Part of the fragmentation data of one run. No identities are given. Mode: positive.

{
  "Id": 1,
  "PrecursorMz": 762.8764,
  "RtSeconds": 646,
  "masses": [87.043, 99.080, 117.091, 157.121, 175.132, 186.126, 203.092, 215.146, 233.173, 313.198, 351.229, 371.244, 380.249, 389.254, 409.268, 409.767, 438.288, 438.787, 447.298, 467.305, 467.815, 496.326, 496.833, 505.333, 525.353, 525.858, 554.365, 554.878, 563.377, 583.394, 583.898, 584.390, 621.427, 679.459, 680.466, 737.501],
  "heights": [542, 465, 818, 401, 995, 655, 357, 384, 506, 374, 363, 446, 762, 659, 819, 455, 999, 410, 666, 630, 519, 912, 704, 745, 563, 403, 316, 540, 579, 508, 337, 389, 730, 666, 433, 489]
}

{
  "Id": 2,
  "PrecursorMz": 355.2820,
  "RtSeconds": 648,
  "masses": [105.033, 115.965, 149.059, 355.283],
  "heights": [109, 65, 51, 999]
}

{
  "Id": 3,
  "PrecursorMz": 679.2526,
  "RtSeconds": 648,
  "masses": [337.106, 338.109, 365.136, 366.140, 367.144],
  "heights": [455, 112, 999, 213, 33]
}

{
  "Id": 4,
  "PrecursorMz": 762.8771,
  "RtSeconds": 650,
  "masses": [99.081, 115.078, 117.091, 157.107, 175.133, 186.123, 215.148, 233.172, 255.158, 313.200, 331.215, 380.246, 389.251, 409.268, 409.770, 429.281, 438.289, 438.790, 447.293, 467.307, 467.811, 496.331, 496.831, 505.336, 506.342, 525.352, 525.852, 554.371, 563.382, 583.896, 612.421, 621.420, 679.463, 680.459, 737.502, 738.498],
  "heights": [487, 300, 909, 574, 796, 558, 411, 392, 274, 312, 277, 564, 478, 848, 342, 274, 999, 331, 860, 659, 479, 998, 567, 796, 300, 627, 504, 397, 648, 383, 306, 656, 716, 358, 728, 343]
}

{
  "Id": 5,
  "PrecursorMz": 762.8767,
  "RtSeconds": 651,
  "masses": [99.081, 115.076, 117.090, 157.122, 175.133, 186.124, 215.145, 233.174, 244.168, 273.187, 331.207, 351.229, 380.245, 389.253, 409.268, 409.770, 438.286, 438.794, 447.292, 467.312, 467.811, 496.332, 496.835, 505.333, 525.350, 525.855, 554.371, 554.872, 563.378, 583.400, 583.892, 612.412, 621.421, 679.464, 737.502, 738.506],
  "heights": [356, 373, 830, 537, 695, 325, 351, 416, 288, 299, 303, 285, 528, 680, 666, 350, 915, 352, 999, 926, 425, 783, 359, 605, 637, 317, 497, 333, 479, 332, 263, 475, 480, 724, 651, 429]
}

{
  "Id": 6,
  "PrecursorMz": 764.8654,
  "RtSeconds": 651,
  "masses": [99.080, 117.090, 157.124, 175.134, 186.122, 215.149, 233.175, 313.198, 342.220, 351.227, 371.242, 380.243, 389.253, 409.270, 409.767, 438.287, 438.791, 447.291, 467.307, 467.812, 468.314, 496.329, 496.835, 505.331, 525.352, 525.849, 554.373, 554.867, 563.380, 583.403, 621.412, 641.441, 679.461, 737.506, 738.506, 764.862],
  "heights": [69, 203, 56, 115, 94, 64, 81, 61, 55, 76, 66, 157, 74, 180, 84, 222, 71, 210, 140, 84, 55, 205, 75, 125, 100, 66, 66, 64, 98, 66, 74, 54, 131, 147, 64, 999]
}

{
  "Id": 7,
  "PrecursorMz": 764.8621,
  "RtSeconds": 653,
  "masses": [99.081, 117.091, 157.104, 157.122, 175.133, 186.125, 215.149, 233.176, 273.186, 313.200, 351.226, 380.247, 380.748, 389.251, 409.266, 409.771, 438.289, 438.790, 447.293, 448.298, 467.308, 467.813, 496.331, 496.833, 505.335, 525.351, 525.855, 554.371, 563.376, 583.390, 612.417, 621.416, 679.460, 737.504, 738.501, 764.862],
  "heights": [86, 104, 77, 58, 124, 109, 56, 89, 57, 68, 57, 135, 80, 83, 223, 80, 219, 98, 160, 62, 190, 83, 216, 130, 109, 223, 123, 83, 108, 71, 73, 115, 135, 144, 57, 999]
}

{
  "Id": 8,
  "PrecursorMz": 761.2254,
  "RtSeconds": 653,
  "masses": [99.080, 117.091, 157.105, 157.122, 175.133, 186.126, 215.145, 313.197, 342.223, 380.248, 380.749, 389.251, 409.267, 409.771, 438.290, 438.790, 439.294, 447.294, 467.309, 467.808, 496.331, 496.833, 505.337, 525.353, 525.853, 554.372, 554.872, 563.375, 583.396, 583.895, 612.420, 621.413, 641.436, 679.459, 680.467, 737.504],
  "heights": [234, 999, 274, 369, 650, 277, 260, 311, 258, 640, 287, 539, 659, 239, 627, 430, 387, 664, 683, 455, 703, 358, 510, 592, 262, 429, 476, 417, 341, 333, 227, 356, 253, 506, 276, 653]
}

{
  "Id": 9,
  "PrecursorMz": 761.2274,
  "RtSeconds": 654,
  "masses": [99.081, 108.086, 115.076, 117.091, 157.122, 175.134, 186.126, 215.146, 233.174, 331.208, 351.229, 371.244, 380.248, 389.252, 409.269, 409.773, 438.290, 438.792, 439.293, 447.292, 448.296, 467.311, 467.811, 496.328, 496.831, 505.334, 525.350, 525.849, 554.375, 563.373, 564.376, 583.399, 583.897, 621.421, 679.460, 737.502],
  "heights": [361, 307, 349, 910, 568, 704, 481, 326, 321, 290, 394, 283, 428, 849, 793, 376, 999, 472, 270, 920, 323, 958, 503, 924, 500, 684, 769, 532, 336, 452, 320, 452, 381, 586, 463, 697]
}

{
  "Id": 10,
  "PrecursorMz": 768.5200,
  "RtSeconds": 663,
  "masses": [99.080, 117.092, 175.135, 249.063, 447.298, 621.416, 679.460, 764.188, 764.525, 764.863, 764.967, 765.200, 765.534, 765.860],
  "heights": [36, 55, 31, 35, 44, 33, 35, 34, 150, 999, 40, 557, 288, 88]
}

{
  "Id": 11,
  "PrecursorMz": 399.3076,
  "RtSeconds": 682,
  "masses": [115.964, 133.974, 147.115, 345.162, 352.681, 397.300, 399.309],
  "heights": [91, 45, 34, 30, 171, 31, 999]
}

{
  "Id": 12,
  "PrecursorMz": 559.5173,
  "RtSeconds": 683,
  "masses": [115.963, 559.519],
  "heights": [45, 999]
}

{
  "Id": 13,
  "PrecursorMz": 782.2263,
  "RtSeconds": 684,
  "masses": [87.046, 99.081, 115.075, 117.091, 157.104, 175.135, 186.126, 215.145, 233.176, 247.831, 313.209, 351.218, 380.247, 389.255, 409.274, 409.770, 438.289, 438.786, 447.293, 467.310, 467.813, 496.327, 496.838, 505.337, 525.347, 554.373, 554.882, 563.377, 583.397, 612.410, 612.920, 621.415, 679.456, 737.505, 738.498, 758.018],
  "heights": [405, 490, 382, 858, 962, 999, 479, 286, 498, 327, 316, 305, 386, 706, 761, 420, 821, 342, 928, 720, 420, 813, 598, 679, 980, 368, 375, 353, 446, 453, 698, 527, 479, 435, 475, 379]
}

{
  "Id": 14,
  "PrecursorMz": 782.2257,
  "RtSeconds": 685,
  "masses": [99.081, 108.085, 115.077, 117.090, 157.106, 175.134, 186.124, 233.175, 331.206, 351.225, 380.247, 389.248, 400.258, 409.266, 438.286, 438.791, 447.295, 467.309, 467.818, 496.328, 496.831, 505.334, 525.357, 525.855, 554.367, 554.873, 563.373, 564.379, 583.396, 612.932, 621.421, 679.461, 737.502],
  "heights": [271, 255, 383, 740, 314, 968, 489, 249, 305, 433, 436, 625, 265, 622, 974, 454, 924, 681, 498, 501, 442, 999, 442, 308, 414, 308, 725, 286, 280, 271, 725, 604, 588]
}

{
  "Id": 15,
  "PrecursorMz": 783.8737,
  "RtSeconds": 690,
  "masses": [99.081, 117.091, 157.122, 175.135, 186.124, 215.143, 233.178, 313.199, 331.214, 351.224, 380.250, 389.251, 390.253, 409.269, 409.769, 438.291, 438.790, 447.292, 467.311, 467.808, 496.327, 496.830, 505.333, 525.349, 525.855, 554.370, 554.872, 563.376, 583.396, 583.897, 612.422, 612.923, 621.419, 679.460, 737.506, 783.876],
  "heights": [46, 80, 52, 54, 43, 53, 43, 67, 51, 53, 60, 63, 40, 150, 55, 108, 59, 81, 122, 60, 77, 117, 81, 118, 51, 56, 82, 106, 62, 40, 41, 59, 90, 68, 82, 999]
}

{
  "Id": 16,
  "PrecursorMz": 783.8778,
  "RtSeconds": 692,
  "masses": [99.081, 108.087, 117.091, 157.121, 186.123, 244.165, 267.178, 273.190, 351.225, 371.241, 380.247, 380.749, 389.256, 409.267, 409.769, 429.284, 438.291, 438.796, 447.294, 467.310, 467.814, 496.325, 496.833, 505.333, 525.353, 525.856, 554.371, 554.876, 563.378, 583.401, 670.451, 679.459, 699.479, 737.501, 738.504, 783.877],
  "heights": [40, 49, 65, 43, 56, 59, 38, 41, 74, 52, 96, 42, 68, 101, 44, 46, 113, 103, 104, 122, 72, 101, 64, 99, 122, 46, 92, 72, 68, 51, 50, 79, 39, 99, 43, 999]
}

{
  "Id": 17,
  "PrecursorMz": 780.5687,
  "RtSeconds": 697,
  "masses": [99.079, 117.092, 157.106, 175.133, 186.124, 233.176, 313.208, 351.230, 371.241, 380.246, 380.747, 389.253, 409.265, 409.770, 429.277, 438.286, 438.791, 447.294, 467.310, 467.811, 496.332, 496.833, 505.332, 525.353, 525.854, 554.375, 554.877, 563.379, 583.397, 583.898, 584.395, 612.915, 621.421, 679.456, 680.467, 737.508],
  "heights": [262, 597, 339, 403, 304, 221, 202, 274, 263, 488, 232, 652, 506, 379, 243, 653, 359, 391, 999, 599, 861, 341, 421, 680, 513, 458, 507, 367, 360, 274, 228, 236, 420, 282, 217, 451]
}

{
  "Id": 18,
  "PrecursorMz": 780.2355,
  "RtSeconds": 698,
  "masses": [99.081, 117.090, 157.108, 157.123, 175.133, 215.145, 233.177, 351.227, 371.241, 380.248, 389.252, 409.271, 409.771, 438.287, 438.792, 447.293, 467.309, 467.814, 468.314, 496.327, 496.835, 505.338, 525.352, 525.855, 554.372, 554.871, 563.374, 583.394, 583.895, 584.405, 612.416, 621.415, 641.437, 679.468, 737.499, 738.511],
  "heights": [319, 817, 277, 435, 569, 308, 481, 354, 410, 710, 430, 739, 470, 999, 535, 519, 685, 492, 264, 755, 447, 489, 422, 535, 455, 480, 271, 359, 422, 272, 436, 410, 257, 551, 475, 278]
}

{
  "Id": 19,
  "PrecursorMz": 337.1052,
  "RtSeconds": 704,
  "masses": [133.977, 164.994, 335.183, 337.105],
  "heights": [33, 32, 140, 999]
}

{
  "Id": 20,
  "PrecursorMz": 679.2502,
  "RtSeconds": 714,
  "masses": [337.105, 338.108, 365.137, 366.140, 367.144],
  "heights": [498, 83, 999, 214, 32]
}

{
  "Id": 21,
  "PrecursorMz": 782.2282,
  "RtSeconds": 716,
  "masses": [117.095, 157.103, 157.122, 175.131, 186.123, 233.172, 267.181, 313.203, 351.224, 380.243, 389.252, 409.267, 409.770, 429.286, 438.293, 447.296, 467.309, 496.328, 505.340, 554.388, 583.391, 583.896, 621.419, 679.458, 737.512],
  "heights": [448, 461, 680, 510, 586, 274, 364, 423, 340, 448, 496, 586, 264, 416, 999, 978, 791, 732, 611, 440, 680, 579, 416, 343, 357]
}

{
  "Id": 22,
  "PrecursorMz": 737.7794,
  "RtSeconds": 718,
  "masses": [99.081, 337.099, 366.141, 377.244, 380.252, 389.250, 435.293, 438.787, 447.289, 467.309, 496.328, 505.329, 525.855, 545.362, 554.374, 583.901, 584.398, 612.420, 612.919, 641.435, 670.468, 670.970],
  "heights": [619, 346, 375, 578, 341, 337, 497, 350, 552, 379, 999, 371, 544, 358, 430, 616, 325, 405, 333, 721, 616, 632]
}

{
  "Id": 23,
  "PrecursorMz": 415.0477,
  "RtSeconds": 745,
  "masses": [105.033, 149.060, 150.064, 150.984, 168.995, 194.978, 195.010, 212.985, 230.996, 239.000, 257.012, 265.013, 283.027],
  "heights": [299, 999, 86, 120, 35, 50, 89, 97, 58, 201, 34, 42, 204]
}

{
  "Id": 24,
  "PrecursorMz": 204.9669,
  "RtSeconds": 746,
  "masses": [77.039, 84.960, 95.049, 105.034, 106.035, 131.976, 150.984, 164.965, 168.994, 179.000, 187.005, 197.012],
  "heights": [103, 87, 249, 999, 62, 58, 728, 52, 275, 63, 57, 86]
}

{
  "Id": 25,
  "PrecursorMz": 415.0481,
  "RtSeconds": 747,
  "masses": [105.034, 149.060, 150.063, 150.985, 168.995, 177.001, 195.011, 200.985, 212.985, 230.996, 238.999, 257.013, 265.016, 283.028, 284.030],
  "heights": [333, 999, 119, 99, 54, 34, 80, 40, 140, 46, 197, 35, 47, 179, 38]
}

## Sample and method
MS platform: maXis
Method: C18 RP-UPLC maXis Impact positive mode
Run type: blank
